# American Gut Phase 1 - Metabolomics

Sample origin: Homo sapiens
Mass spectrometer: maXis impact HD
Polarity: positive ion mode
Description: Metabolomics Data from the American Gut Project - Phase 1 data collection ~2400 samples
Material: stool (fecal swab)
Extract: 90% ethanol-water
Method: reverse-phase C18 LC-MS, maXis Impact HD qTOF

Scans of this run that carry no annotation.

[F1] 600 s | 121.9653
80.9477 (I=4)
121.9661 (I=100)

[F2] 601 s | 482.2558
103.1209 (I=11)
140.0638 (I=12)
190.0284 (I=17)
243.9502 (I=16)
301.1362 (I=12)
309.1125 (I=12)
311.1337 (I=11)
316.9824 (I=15)
425.3936 (I=15)
470.1767 (I=13)
479.3199 (I=100)
479.5009 (I=13)
479.5397 (I=20)
480.0590 (I=13)
480.1454 (I=11)
480.3279 (I=86)
480.5526 (I=69)
482.2625 (I=63)

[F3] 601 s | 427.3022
90.9748 (I=24)
159.1146 (I=9)
162.9981 (I=6)
164.0714 (I=8)
226.9459 (I=6)
269.1306 (I=8)
295.0688 (I=8)
332.2819 (I=8)
361.3286 (I=6)
367.1846 (I=9)
368.3304 (I=6)
380.3098 (I=15)
424.4608 (I=6)
425.2155 (I=7)
425.3053 (I=9)
425.4456 (I=9)
425.4852 (I=6)
427.3043 (I=100)

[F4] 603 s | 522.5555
89.0584 (I=14)
98.9837 (I=11)
131.0661 (I=19)
178.1219 (I=13)
190.9290 (I=18)
199.0070 (I=12)
205.1980 (I=12)
280.2623 (I=13)
291.0305 (I=15)
355.1231 (I=10)
359.0927 (I=11)
437.4160 (I=13)
479.3198 (I=43)
508.4988 (I=12)
519.5663 (I=14)
520.2988 (I=15)
520.4586 (I=13)
522.5590 (I=100)

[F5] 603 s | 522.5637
101.0766 (I=9)
116.9872 (I=8)
140.0741 (I=9)
226.9494 (I=10)
243.1280 (I=9)
261.2193 (I=8)
269.2686 (I=10)
453.1635 (I=8)
479.3208 (I=22)
480.3365 (I=10)
503.3024 (I=14)
504.2887 (I=9)
519.3322 (I=8)
519.7233 (I=9)
520.2735 (I=18)
520.3348 (I=13)
520.5322 (I=9)
522.5592 (I=100)

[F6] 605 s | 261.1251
90.9814 (I=70)
125.1065 (I=62)
146.0598 (I=51)
147.0611 (I=78)
147.0761 (I=62)
149.0771 (I=68)
174.0576 (I=59)
175.0621 (I=100)
176.0672 (I=62)
189.0882 (I=59)
190.0883 (I=54)
202.1932 (I=92)

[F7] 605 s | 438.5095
98.9829 (I=7)
116.9920 (I=2)
133.0861 (I=1)
168.0406 (I=2)
177.0546 (I=2)
214.9981 (I=2)
226.9483 (I=6)
233.1126 (I=2)
261.1637 (I=2)
271.3231 (I=1)
272.9814 (I=4)
300.9746 (I=2)
357.9002 (I=3)
379.1927 (I=3)
435.2135 (I=2)
436.4507 (I=2)
436.8841 (I=2)
438.5040 (I=100)

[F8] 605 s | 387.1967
80.9449 (I=9)
89.0581 (I=7)
195.1182 (I=6)
216.9174 (I=12)
226.0754 (I=8)
341.1850 (I=6)
371.2220 (I=9)
385.2498 (I=5)
385.2907 (I=11)
387.2008 (I=100)

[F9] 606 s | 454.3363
90.9787 (I=18)
170.9575 (I=10)
187.0361 (I=100)
190.0192 (I=12)
200.1965 (I=9)
207.0590 (I=11)
216.0303 (I=11)
217.9633 (I=9)
228.0706 (I=9)
253.1238 (I=10)
286.9921 (I=9)
349.1886 (I=14)
365.0196 (I=11)
389.0052 (I=11)
392.1327 (I=10)
451.2270 (I=13)
452.3646 (I=10)
452.5082 (I=49)

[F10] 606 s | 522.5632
89.0610 (I=11)
103.9520 (I=8)
133.0866 (I=11)
135.1020 (I=11)
226.9466 (I=15)
252.8752 (I=8)
270.2777 (I=9)
270.3259 (I=9)
296.0780 (I=8)
299.3109 (I=9)
310.1264 (I=8)
438.2896 (I=11)
503.3405 (I=11)
520.2874 (I=8)
520.3406 (I=14)
520.5338 (I=8)
520.5721 (I=9)
522.5591 (I=100)

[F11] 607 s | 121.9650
121.0726 (I=2)
121.9652 (I=100)
122.0726 (I=7)
122.0950 (I=23)

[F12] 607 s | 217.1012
80.9477 (I=25)
82.9435 (I=6)
90.9719 (I=12)
109.9491 (I=5)
173.0852 (I=5)
215.2522 (I=7)
217.1044 (I=100)

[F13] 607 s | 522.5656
158.9598 (I=11)
181.9510 (I=8)
189.1591 (I=8)
257.2712 (I=10)
270.2875 (I=14)
271.2843 (I=8)
333.1362 (I=9)
387.0473 (I=8)
390.2875 (I=8)
390.9822 (I=10)
395.2260 (I=9)
406.2260 (I=9)
461.3312 (I=10)
481.3417 (I=11)
513.4423 (I=11)
520.4985 (I=9)
520.5717 (I=15)
522.5603 (I=100)

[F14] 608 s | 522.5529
89.0606 (I=6)
98.9853 (I=5)
101.0737 (I=5)
148.9566 (I=6)
162.9983 (I=5)
177.1089 (I=9)
268.2654 (I=9)
293.1329 (I=7)
353.9519 (I=6)
388.1238 (I=5)
424.8733 (I=5)
479.3234 (I=20)
503.3060 (I=15)
504.2785 (I=5)
504.5135 (I=5)
519.5174 (I=6)
520.3290 (I=7)
522.5593 (I=100)

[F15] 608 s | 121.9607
107.0734 (I=100)

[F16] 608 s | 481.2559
95.8679 (I=2)
170.0292 (I=2)
194.0772 (I=2)
198.0276 (I=3)
200.2053 (I=2)
226.0437 (I=3)
226.9503 (I=2)
238.2490 (I=3)
272.7060 (I=3)
334.4015 (I=3)
347.9689 (I=2)
365.0218 (I=2)
433.2014 (I=2)
466.4104 (I=3)
479.3235 (I=35)
479.4912 (I=2)
479.5359 (I=2)
481.2607 (I=100)

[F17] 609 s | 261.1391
90.9770 (I=100)
126.0251 (I=38)
133.0838 (I=45)
146.0611 (I=73)
149.0600 (I=41)
159.0770 (I=39)
175.0563 (I=61)
176.0662 (I=58)
184.9855 (I=31)
188.0760 (I=32)
189.0788 (I=32)
198.1113 (I=38)
201.9896 (I=30)
221.1614 (I=27)

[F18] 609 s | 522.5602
107.9742 (I=9)
169.1291 (I=8)
184.8877 (I=9)
226.9643 (I=12)
270.2840 (I=10)
282.2734 (I=12)
284.2893 (I=9)
287.9913 (I=9)
308.9119 (I=9)
410.9717 (I=9)
417.7858 (I=11)
437.3492 (I=9)
453.2655 (I=11)
479.3073 (I=12)
503.3173 (I=13)
520.4863 (I=13)
520.5914 (I=27)
522.5653 (I=100)

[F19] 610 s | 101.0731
86.3396 (I=4)
92.1989 (I=3)
101.0704 (I=100)

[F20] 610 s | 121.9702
82.0635 (I=100)
90.9356 (I=72)
103.9540 (I=88)
105.0711 (I=88)

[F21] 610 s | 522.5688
90.9748 (I=12)
133.0849 (I=9)
175.1456 (I=8)
183.1138 (I=6)
270.2678 (I=8)
282.2366 (I=9)
282.3188 (I=10)
283.9119 (I=7)
284.3021 (I=6)
324.1679 (I=6)
354.9781 (I=9)
479.3209 (I=20)
479.3700 (I=7)
518.4641 (I=8)
520.3373 (I=17)
520.5740 (I=10)
520.9271 (I=7)
522.5640 (I=100)

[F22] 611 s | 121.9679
80.0492 (I=7)
105.0570 (I=5)
108.9430 (I=6)
113.0166 (I=10)
121.9656 (I=100)

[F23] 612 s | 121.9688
83.0616 (I=6)
104.0490 (I=5)
121.9657 (I=100)

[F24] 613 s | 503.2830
82.9424 (I=8)
137.0592 (I=10)
196.9550 (I=8)
214.0570 (I=7)
221.1190 (I=10)
227.0768 (I=10)
241.1218 (I=13)
254.2445 (I=9)
311.2959 (I=7)
320.8574 (I=8)
339.1868 (I=10)
371.1804 (I=8)
437.2116 (I=11)
450.5397 (I=11)
457.2842 (I=13)
458.2788 (I=9)
501.3694 (I=33)
503.2819 (I=100)

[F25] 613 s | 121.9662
84.9024 (I=2)
89.0770 (I=3)
121.9652 (I=100)

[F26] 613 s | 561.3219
89.0559 (I=6)
158.9654 (I=13)
172.9785 (I=7)
183.0626 (I=6)
210.1128 (I=9)
226.9459 (I=9)
291.9627 (I=6)
302.2880 (I=6)
332.3384 (I=6)
337.9128 (I=8)
356.1024 (I=6)
388.1336 (I=6)
507.3381 (I=12)
516.3228 (I=10)
559.3810 (I=69)
559.5147 (I=40)
559.5992 (I=8)
561.3225 (I=100)

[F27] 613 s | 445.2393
101.0724 (I=10)
178.0854 (I=5)
195.9754 (I=4)
221.0793 (I=8)
226.9513 (I=5)
276.0583 (I=5)
279.1700 (I=5)
318.9877 (I=5)
341.2029 (I=5)
342.1951 (I=5)
353.2376 (I=5)
354.9961 (I=5)
359.0038 (I=4)
398.3007 (I=5)
399.1539 (I=5)
399.2179 (I=10)
443.3029 (I=33)
445.2414 (I=100)

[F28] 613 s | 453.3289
148.9318 (I=6)
181.9506 (I=5)
187.0376 (I=53)
207.0520 (I=10)
251.1254 (I=7)
262.1587 (I=5)
264.9924 (I=5)
288.1258 (I=6)
294.9327 (I=8)
309.1215 (I=5)
316.1584 (I=7)
349.1733 (I=5)
405.0348 (I=5)
451.0098 (I=6)
451.2154 (I=5)
451.2461 (I=6)
451.4399 (I=7)
453.3344 (I=100)

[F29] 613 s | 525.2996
104.0060 (I=14)
123.1146 (I=13)
140.0870 (I=14)
280.2663 (I=13)
317.0949 (I=15)
331.1633 (I=17)
345.1601 (I=16)
434.9625 (I=14)
438.5086 (I=14)
444.1418 (I=16)
480.9662 (I=16)
521.0305 (I=15)
522.5165 (I=20)
522.5594 (I=100)
522.5977 (I=63)
523.2695 (I=21)
523.5618 (I=49)
523.5989 (I=39)

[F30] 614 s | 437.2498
87.0435 (I=13)
90.9765 (I=13)
98.9846 (I=100)
115.0457 (I=11)
140.0119 (I=14)
158.9559 (I=9)
170.0262 (I=11)
232.9798 (I=9)
233.0179 (I=8)
252.8698 (I=9)
254.7894 (I=8)
261.1486 (I=14)
271.3226 (I=10)
279.8529 (I=11)
298.9779 (I=9)
304.9741 (I=9)
378.1992 (I=8)
435.2186 (I=33)

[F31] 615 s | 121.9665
83.0600 (I=2)
121.9656 (I=100)

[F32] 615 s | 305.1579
90.9756 (I=4)
91.0556 (I=4)
104.0124 (I=5)
146.0515 (I=4)
168.0354 (I=6)
169.0256 (I=4)
170.0281 (I=6)
190.0180 (I=5)
191.0177 (I=4)
209.0828 (I=4)
212.2343 (I=4)
219.1340 (I=3)
239.0522 (I=5)
265.1787 (I=4)
303.1443 (I=4)
305.1574 (I=100)

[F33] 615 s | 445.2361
126.9610 (I=5)
130.9688 (I=7)
162.0499 (I=6)
241.0261 (I=5)
255.0504 (I=8)
272.0263 (I=6)
277.1387 (I=6)
311.2954 (I=6)
316.0555 (I=6)
318.9991 (I=7)
341.1894 (I=10)
369.2345 (I=7)
399.2352 (I=17)
442.4037 (I=6)
443.0668 (I=5)
443.3232 (I=31)
443.3963 (I=6)
445.2400 (I=100)

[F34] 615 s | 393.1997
90.9758 (I=100)
93.0702 (I=41)
158.9637 (I=44)
160.0553 (I=27)
174.9904 (I=41)
190.9697 (I=41)
223.9510 (I=25)
227.1994 (I=48)
237.0388 (I=44)
264.9895 (I=25)
268.9715 (I=45)
333.2091 (I=24)
357.1992 (I=24)
391.1445 (I=27)
391.1906 (I=44)
391.2736 (I=25)
391.3097 (I=25)

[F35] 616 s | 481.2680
86.0976 (I=3)
89.0586 (I=2)
107.9692 (I=2)
124.9351 (I=2)
147.1185 (I=2)
281.9966 (I=2)
311.1354 (I=2)
313.9834 (I=2)
314.9852 (I=2)
344.9407 (I=2)
433.3551 (I=2)
434.0151 (I=2)
455.9890 (I=2)
467.2552 (I=2)
479.0184 (I=4)
479.2017 (I=2)
479.3232 (I=31)
481.2622 (I=100)

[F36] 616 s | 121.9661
94.0692 (I=3)
121.9658 (I=100)

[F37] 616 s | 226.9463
90.9750 (I=100)
91.9757 (I=4)
111.1165 (I=6)
125.0705 (I=6)
158.9617 (I=33)
172.0775 (I=5)

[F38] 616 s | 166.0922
80.9518 (I=6)
81.0401 (I=5)
84.0415 (I=6)
109.0747 (I=4)
123.0902 (I=4)
124.0870 (I=100)
125.0730 (I=5)
148.0916 (I=12)

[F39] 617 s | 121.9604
82.0321 (I=100)
83.0632 (I=46)

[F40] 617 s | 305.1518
90.9786 (I=25)
151.0146 (I=31)
170.0337 (I=37)
212.2410 (I=56)
245.1089 (I=65)
245.2185 (I=31)
255.2962 (I=23)
259.0006 (I=25)
263.0876 (I=41)
303.1447 (I=100)
303.3158 (I=33)

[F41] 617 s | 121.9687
100.9495 (I=3)
103.9581 (I=3)
115.8363 (I=3)
121.9658 (I=100)

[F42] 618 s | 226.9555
83.0882 (I=6)
90.9761 (I=100)
98.1023 (I=5)
156.0531 (I=4)
158.9644 (I=26)
184.2021 (I=10)
210.1553 (I=4)
211.0972 (I=5)
225.1375 (I=4)

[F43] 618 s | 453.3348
101.0678 (I=7)
105.0010 (I=5)
140.0341 (I=5)
160.0381 (I=6)
187.0358 (I=54)
191.0134 (I=8)
217.0431 (I=6)
225.8357 (I=7)
226.9516 (I=6)
230.8022 (I=8)
250.0028 (I=6)
331.1913 (I=5)
391.2024 (I=6)
396.1835 (I=5)
411.9636 (I=5)
416.9774 (I=5)
438.9610 (I=5)
453.3342 (I=100)

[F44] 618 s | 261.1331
90.9787 (I=6)
123.0512 (I=4)
132.0680 (I=4)
151.0786 (I=8)
175.0637 (I=21)
176.0668 (I=14)
201.1475 (I=5)
206.1236 (I=3)
215.1416 (I=5)
259.1909 (I=3)
261.1300 (I=100)

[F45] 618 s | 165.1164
83.0600 (I=6)
120.0769 (I=7)
124.0511 (I=6)
124.0851 (I=100)
145.0805 (I=5)
148.0865 (I=11)
150.1038 (I=6)

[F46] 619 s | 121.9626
105.0703 (I=3)
121.9651 (I=100)

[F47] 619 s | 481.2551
85.0974 (I=9)
158.9637 (I=8)
165.0031 (I=9)
215.1093 (I=14)
248.8528 (I=12)
251.9438 (I=9)
268.0562 (I=11)
269.1009 (I=12)
311.1407 (I=15)
333.9864 (I=9)
349.9790 (I=12)
363.1840 (I=9)
364.2082 (I=9)
410.9480 (I=9)
413.0009 (I=8)
475.8297 (I=8)
479.3286 (I=100)
479.4774 (I=10)

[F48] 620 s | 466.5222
93.0700 (I=65)
133.0819 (I=94)
187.1482 (I=74)
197.9273 (I=68)
228.0279 (I=71)
241.1374 (I=100)
283.1793 (I=76)
299.1223 (I=59)
367.3325 (I=91)
398.1796 (I=59)
399.9406 (I=65)
401.1971 (I=74)
406.1371 (I=65)
431.2767 (I=79)
451.3222 (I=68)
464.2422 (I=97)
464.5344 (I=79)
464.7598 (I=62)

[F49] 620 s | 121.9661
79.9549 (I=2)
82.0646 (I=2)
93.0682 (I=2)
103.9477 (I=3)
121.9656 (I=100)

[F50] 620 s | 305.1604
82.0133 (I=38)
91.0535 (I=78)
108.9981 (I=21)
112.0731 (I=45)
158.0757 (I=33)
158.9636 (I=28)
168.0082 (I=30)
168.0375 (I=47)
169.0423 (I=53)
177.9815 (I=26)
190.0214 (I=34)
212.2361 (I=100)
213.0566 (I=34)
213.2458 (I=38)
234.9965 (I=32)
259.0074 (I=26)
303.1503 (I=32)
303.3090 (I=29)

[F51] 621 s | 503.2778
152.0066 (I=13)
169.1106 (I=11)
219.1398 (I=7)
228.0799 (I=11)
230.0405 (I=11)
244.1133 (I=8)
316.1921 (I=10)
436.9719 (I=9)
437.1944 (I=16)
437.2369 (I=13)
457.2890 (I=8)
461.0267 (I=10)
464.9862 (I=9)
500.4986 (I=12)
501.3420 (I=42)
501.4864 (I=10)
501.7591 (I=11)
503.2822 (I=100)

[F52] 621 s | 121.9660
121.0361 (I=7)
121.9661 (I=100)
122.0730 (I=10)
122.0980 (I=13)

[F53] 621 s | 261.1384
174.0546 (I=26)
175.0632 (I=100)
188.0660 (I=23)
192.0772 (I=29)

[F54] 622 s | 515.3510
109.0995 (I=6)
162.9972 (I=9)
165.0974 (I=7)
178.0050 (I=7)
185.2126 (I=7)
211.0329 (I=8)
219.1796 (I=7)
225.1474 (I=7)
240.9220 (I=6)
343.2143 (I=6)
360.3224 (I=11)
457.3314 (I=7)
469.3007 (I=8)
472.9967 (I=10)
512.5089 (I=17)
513.3423 (I=18)
513.5400 (I=9)
515.3556 (I=100)

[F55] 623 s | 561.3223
90.9762 (I=5)
226.9543 (I=5)
282.2555 (I=5)
282.2720 (I=6)
294.9760 (I=4)
309.3235 (I=4)
310.3120 (I=5)
322.0333 (I=5)
515.3259 (I=5)
516.9774 (I=5)
519.2603 (I=4)
520.9507 (I=4)
547.3406 (I=5)
558.5507 (I=5)
559.3800 (I=100)
559.5217 (I=53)
559.5903 (I=10)
561.3298 (I=77)

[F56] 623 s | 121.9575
82.0644 (I=78)
107.0591 (I=100)

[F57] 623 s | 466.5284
89.0566 (I=8)
107.9664 (I=5)
176.0373 (I=7)
183.0627 (I=6)
189.0172 (I=5)
226.9480 (I=9)
230.2318 (I=5)
233.0097 (I=6)
261.0956 (I=6)
293.1936 (I=8)
301.0283 (I=6)
314.9576 (I=5)
336.9914 (I=6)
349.3189 (I=6)
400.9993 (I=10)
403.1152 (I=7)
422.3672 (I=7)
466.5324 (I=100)

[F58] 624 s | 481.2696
163.1135 (I=9)
170.0323 (I=8)
175.0336 (I=7)
190.8999 (I=8)
226.1110 (I=11)
274.9943 (I=8)
311.1338 (I=12)
329.7223 (I=9)
333.1177 (I=8)
414.9740 (I=7)
421.1761 (I=7)
424.9629 (I=11)
429.2920 (I=7)
439.3063 (I=11)
479.2029 (I=7)
479.2559 (I=25)
479.3218 (I=100)
479.5252 (I=8)

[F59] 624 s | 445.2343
221.0776 (I=7)
310.9693 (I=6)
312.0357 (I=8)
315.1746 (I=5)
338.1684 (I=6)
354.9614 (I=7)
399.2406 (I=14)
400.2300 (I=5)
404.9772 (I=6)
428.9779 (I=6)
442.3166 (I=10)
443.2968 (I=44)
443.3409 (I=38)
443.3887 (I=5)
445.2376 (I=100)

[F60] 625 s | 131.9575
86.0956 (I=40)
87.0976 (I=7)
121.9218 (I=4)
121.9653 (I=100)

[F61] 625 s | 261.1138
90.9783 (I=100)
135.0563 (I=44)
175.0621 (I=42)
186.0544 (I=50)
202.1278 (I=52)
202.9732 (I=35)

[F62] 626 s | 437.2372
98.9854 (I=20)
99.1151 (I=2)
190.0222 (I=4)
191.0376 (I=4)
193.1653 (I=3)
227.1891 (I=2)
230.9669 (I=3)
233.0289 (I=3)
234.0201 (I=2)
252.8777 (I=4)
258.0070 (I=4)
267.1684 (I=2)
275.8885 (I=2)
292.0476 (I=4)
310.1618 (I=2)
435.2883 (I=2)
437.2365 (I=100)

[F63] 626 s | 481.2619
124.9353 (I=5)
129.0784 (I=3)
148.0433 (I=3)
151.1491 (I=3)
184.8933 (I=3)
187.1267 (I=3)
282.3190 (I=4)
296.0076 (I=4)
311.1330 (I=7)
347.2080 (I=3)
411.1967 (I=3)
415.0126 (I=3)
418.9866 (I=3)
448.2811 (I=5)
479.1873 (I=5)
479.2537 (I=7)
479.3270 (I=44)
481.2626 (I=100)

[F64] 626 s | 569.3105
87.0802 (I=6)
158.9656 (I=6)
163.0004 (I=4)
181.0846 (I=6)
282.2758 (I=5)
284.2907 (I=4)
315.0159 (I=5)
321.2407 (I=6)
328.3477 (I=4)
365.3165 (I=5)
369.1257 (I=4)
385.1754 (I=5)
538.5638 (I=4)
564.9904 (I=6)
566.5517 (I=12)
567.3087 (I=5)
567.3595 (I=9)
569.3146 (I=100)

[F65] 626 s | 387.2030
90.9761 (I=19)
133.0837 (I=35)
216.9284 (I=25)
295.1852 (I=15)
341.1892 (I=100)
359.1945 (I=16)
371.2252 (I=20)
385.2566 (I=92)

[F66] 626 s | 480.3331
189.1166 (I=76)
204.0579 (I=65)
226.9494 (I=68)
233.1395 (I=50)
242.2861 (I=59)
296.1718 (I=59)
311.0093 (I=68)
346.9853 (I=50)
359.2146 (I=56)
393.2216 (I=56)
410.9921 (I=50)
418.4083 (I=100)
445.3477 (I=56)
477.2854 (I=47)
477.4308 (I=62)
477.4950 (I=62)

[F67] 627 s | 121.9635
110.9408 (I=5)
121.9653 (I=100)

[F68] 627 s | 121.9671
77.0383 (I=3)
81.0446 (I=3)
94.0642 (I=3)
121.9648 (I=100)

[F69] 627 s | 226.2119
90.9765 (I=100)
141.0496 (I=5)
152.1095 (I=5)
158.9647 (I=32)

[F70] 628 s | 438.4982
98.9842 (I=9)
156.0163 (I=3)
177.1591 (I=3)
204.9857 (I=3)
223.1212 (I=3)
225.0766 (I=2)
233.0233 (I=5)
279.2028 (I=2)
304.9842 (I=4)
317.2164 (I=2)
319.2006 (I=3)
335.1707 (I=4)
372.2936 (I=5)
395.0223 (I=3)
434.3647 (I=2)
435.7199 (I=3)
436.9878 (I=2)
438.5031 (I=100)

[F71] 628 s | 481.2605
80.9485 (I=3)
173.1102 (I=4)
218.1188 (I=3)
242.9218 (I=4)
243.9353 (I=3)
246.7434 (I=3)
302.1576 (I=3)
311.1351 (I=6)
312.1515 (I=3)
324.1165 (I=4)
355.0457 (I=4)
372.9919 (I=3)
411.2936 (I=3)
478.8915 (I=3)
479.2288 (I=4)
479.3260 (I=45)
479.4948 (I=5)
481.2587 (I=100)

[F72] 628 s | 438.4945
98.9826 (I=100)
121.0981 (I=46)
153.0930 (I=58)
158.9583 (I=46)
172.1999 (I=60)
173.0207 (I=56)
187.0548 (I=54)
195.9697 (I=50)
214.2569 (I=67)
229.2079 (I=46)
233.0251 (I=40)
302.9832 (I=60)
325.9900 (I=52)
372.0263 (I=50)
373.2324 (I=44)
377.2543 (I=69)
396.9963 (I=52)
436.1954 (I=42)

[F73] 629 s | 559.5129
215.0569 (I=8)
254.9866 (I=6)
282.2830 (I=10)
304.2616 (I=6)
318.3073 (I=6)
469.4279 (I=6)
481.2452 (I=6)
510.9889 (I=7)
515.3220 (I=8)
516.3263 (I=13)
516.4810 (I=6)
521.2740 (I=8)
536.3681 (I=6)
541.3929 (I=7)
556.4467 (I=6)
557.5468 (I=8)
557.5732 (I=10)
559.5148 (I=100)

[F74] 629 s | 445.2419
89.0610 (I=10)
121.1015 (I=6)
182.1171 (I=7)
205.0951 (I=6)
242.9162 (I=9)
295.1938 (I=7)
310.2823 (I=7)
312.9683 (I=7)
336.9945 (I=7)
341.1923 (I=6)
376.8854 (I=6)
399.2390 (I=9)
400.2592 (I=10)
427.0124 (I=7)
443.0596 (I=7)
443.2951 (I=36)
443.3308 (I=42)
445.2456 (I=100)

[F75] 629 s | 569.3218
89.0551 (I=5)
97.0647 (I=3)
101.0832 (I=4)
141.1643 (I=3)
176.1072 (I=4)
184.9726 (I=4)
204.0601 (I=4)
215.0869 (I=4)
226.9530 (I=8)
302.7859 (I=3)
430.9114 (I=3)
529.0064 (I=5)
553.4331 (I=3)
566.5505 (I=5)
566.6080 (I=7)
567.1160 (I=4)
567.5606 (I=7)
569.3170 (I=100)

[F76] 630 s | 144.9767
121.9654 (I=100)
131.9609 (I=24)

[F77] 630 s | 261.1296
147.0606 (I=3)
148.0667 (I=5)
171.0047 (I=5)
175.0633 (I=8)
176.0658 (I=9)
189.0786 (I=5)
203.1609 (I=4)
206.1152 (I=4)
258.8733 (I=4)
261.1319 (I=100)
